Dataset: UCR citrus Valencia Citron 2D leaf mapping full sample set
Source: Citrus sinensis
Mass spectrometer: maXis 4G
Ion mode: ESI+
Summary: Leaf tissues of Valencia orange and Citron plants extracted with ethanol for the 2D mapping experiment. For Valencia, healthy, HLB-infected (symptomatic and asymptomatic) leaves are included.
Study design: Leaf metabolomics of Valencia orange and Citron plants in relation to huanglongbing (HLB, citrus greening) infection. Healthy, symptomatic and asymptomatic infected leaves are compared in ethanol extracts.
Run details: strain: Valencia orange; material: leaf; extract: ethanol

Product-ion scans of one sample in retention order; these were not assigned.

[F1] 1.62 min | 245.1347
84.956:8.0
128.947:13.0
146.965:11.0
177.085:15.0
185.037:13.0
205.068:11.0
235.035:10.5
245.136:100.0

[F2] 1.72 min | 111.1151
83.085:7.9
87.013:13.9
96.010:26.4
111.115:100.0

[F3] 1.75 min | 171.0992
99.050:12.4
125.985:12.4
129.126:7.6
134.011:9.8
150.082:9.3
171.101:100.0

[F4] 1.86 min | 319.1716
129.970:5.2
134.998:5.2
167.107:6.0
177.056:16.3
195.082:7.6
226.997:8.7
249.097:5.4
269.044:4.3
285.018:4.6
294.943:9.0
298.748:3.5
317.148:4.6
317.198:4.6
319.172:100.0

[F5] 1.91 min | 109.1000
79.048:3.4
81.069:15.1
87.003:11.5
94.005:7.2
109.099:100.0

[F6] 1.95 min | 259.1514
102.090:9.5
156.991:6.9
180.115:13.4
215.087:5.9
216.071:10.8
221.061:5.6
242.964:6.2
259.150:100.0

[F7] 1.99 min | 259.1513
85.067:12.7
109.102:7.5
125.091:11.9
157.014:7.5
162.025:7.5
187.079:12.7
202.009:7.9
219.088:9.9
237.954:11.9
243.118:16.3
259.150:100.0

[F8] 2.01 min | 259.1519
124.122:10.9
141.094:9.7
175.062:8.0
198.050:9.2
201.067:5.0
221.009:10.9
247.060:7.6
259.151:100.0

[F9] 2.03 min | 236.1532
110.046:12.8
136.063:31.2
136.989:6.7
143.078:11.6
163.088:8.3
164.096:39.5
165.064:8.3
173.100:100.0
179.036:6.7
201.012:8.9
201.077:19.3
219.085:10.1
233.054:7.3
233.093:11.3

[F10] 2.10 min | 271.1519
92.055:9.1
105.031:21.6
148.089:11.3
174.969:14.3
208.121:8.7
219.027:9.5
239.057:9.1
242.143:12.5
271.150:100.0

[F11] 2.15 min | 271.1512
140.990:3.5
162.105:5.1
174.053:4.3
200.061:4.5
203.053:3.0
213.085:3.8
226.113:3.5
229.062:3.4
230.070:3.0
233.067:3.8
247.100:5.4
253.082:4.3
255.163:3.5
271.151:100.0

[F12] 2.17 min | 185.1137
107.086:10.0
109.064:8.5
109.105:12.2
116.971:8.9
125.091:9.6
146.964:14.8
164.093:18.1
167.104:9.2
171.033:10.0
173.101:100.0
174.992:11.4
175.096:12.2
182.107:9.6
185.113:26.9

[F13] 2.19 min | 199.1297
83.047:7.1
105.067:5.7
107.085:31.3
109.058:6.0
109.092:6.5
113.093:6.3
123.080:12.5
147.033:5.5
159.971:6.3
163.105:4.9
174.970:3.8
181.121:13.9
183.131:3.0
199.129:100.0

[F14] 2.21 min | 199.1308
81.068:9.0
91.052:8.7
94.071:6.3
107.081:9.3
121.098:10.4
123.081:11.6
135.120:9.0
146.070:10.4
153.981:7.5
159.052:8.1
176.971:6.6
195.017:6.9
195.048:8.1
199.128:100.0

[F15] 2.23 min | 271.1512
163.078:1.9
173.010:1.9
181.121:2.2
183.074:2.3
191.023:2.2
191.056:2.2
193.136:2.6
201.081:1.9
229.072:4.4
247.088:9.4
248.079:3.0
249.081:1.8
267.949:2.3
271.151:100.0

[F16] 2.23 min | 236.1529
164.094:11.3
172.098:4.2
173.100:100.0
175.080:4.0
180.113:4.3
182.108:7.3
183.071:7.5
201.079:7.6
219.090:23.9

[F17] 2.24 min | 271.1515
126.034:1.3
147.991:1.4
161.097:1.1
173.098:1.0
200.103:1.3
219.095:0.9
233.042:0.9
245.104:1.5
247.086:10.9
248.039:1.0
248.083:2.2
248.284:1.4
250.059:1.4
271.152:100.0

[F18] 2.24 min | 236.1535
136.064:6.3
145.071:6.5
156.045:4.1
164.087:7.7
173.101:100.0
174.105:4.5
182.104:13.7
189.085:4.1
201.082:13.0
219.087:11.4

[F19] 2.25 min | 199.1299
95.049:13.7
96.995:9.4
99.074:8.6
107.083:9.4
109.102:9.0
121.100:11.0
123.079:8.6
153.954:6.3
163.093:6.3
174.973:6.7
178.999:7.8
180.091:9.0
187.974:13.3
199.130:100.0

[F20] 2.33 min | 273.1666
271.151:19.9
273.167:100.0

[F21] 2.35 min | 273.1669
271.151:10.6
273.167:100.0

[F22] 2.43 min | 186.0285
91.056:40.4
107.084:38.6
109.063:79.0
139.117:42.1
147.105:38.6
149.046:71.9
153.044:64.9
159.062:56.1
167.029:100.0
167.056:47.4
168.033:43.9
169.085:73.7
171.043:50.9
181.942:54.4

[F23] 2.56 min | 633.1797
177.054:11.8
233.981:10.3
236.024:7.3
304.084:7.9
325.069:10.0
332.096:7.9
344.027:11.8
377.053:17.0
426.036:9.1
476.120:8.2
521.639:10.3
527.305:10.0
561.169:7.9
633.185:100.0

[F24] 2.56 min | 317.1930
101.027:9.0
105.032:14.1
123.044:10.3
123.118:14.1
149.059:12.4
155.060:15.0
155.113:7.7
165.025:9.0
167.073:9.0
168.067:12.8
216.084:9.4
230.954:8.1
315.180:14.5
317.194:100.0

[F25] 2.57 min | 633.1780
153.016:26.9
257.013:7.6
303.086:13.8
325.072:8.0
349.026:8.3
465.102:8.3
476.115:15.0
483.115:8.3
496.663:8.3
526.906:10.4
573.130:8.6
630.344:11.6
630.665:15.0
633.185:100.0

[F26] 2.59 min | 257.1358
159.033:7.3
193.163:11.6
221.048:7.3
223.078:7.6
227.078:7.0
238.151:5.8
257.136:100.0

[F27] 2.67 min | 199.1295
123.079:17.2
131.017:12.4
135.941:17.2
158.958:9.9
163.112:9.4
173.125:10.3
176.977:8.2
181.085:12.0
189.068:13.7
197.111:10.3
199.128:100.0

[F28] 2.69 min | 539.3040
95.015:18.4
292.122:11.4
301.135:16.4
303.090:10.9
369.978:15.4
377.036:16.4
378.091:10.9
387.041:13.4
395.474:11.9
415.084:17.4
422.198:10.9
498.514:10.9
502.201:15.9
539.300:100.0

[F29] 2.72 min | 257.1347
175.151:7.1
191.149:8.9
221.109:11.2
257.134:100.0

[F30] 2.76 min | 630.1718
85.025:21.3
147.065:15.3
177.057:20.1
303.085:100.0
304.091:25.5
331.099:18.2
359.044:18.2
377.048:13.9
449.148:27.7
450.144:12.3
465.135:18.0
476.114:39.6
477.120:11.8
630.169:19.7
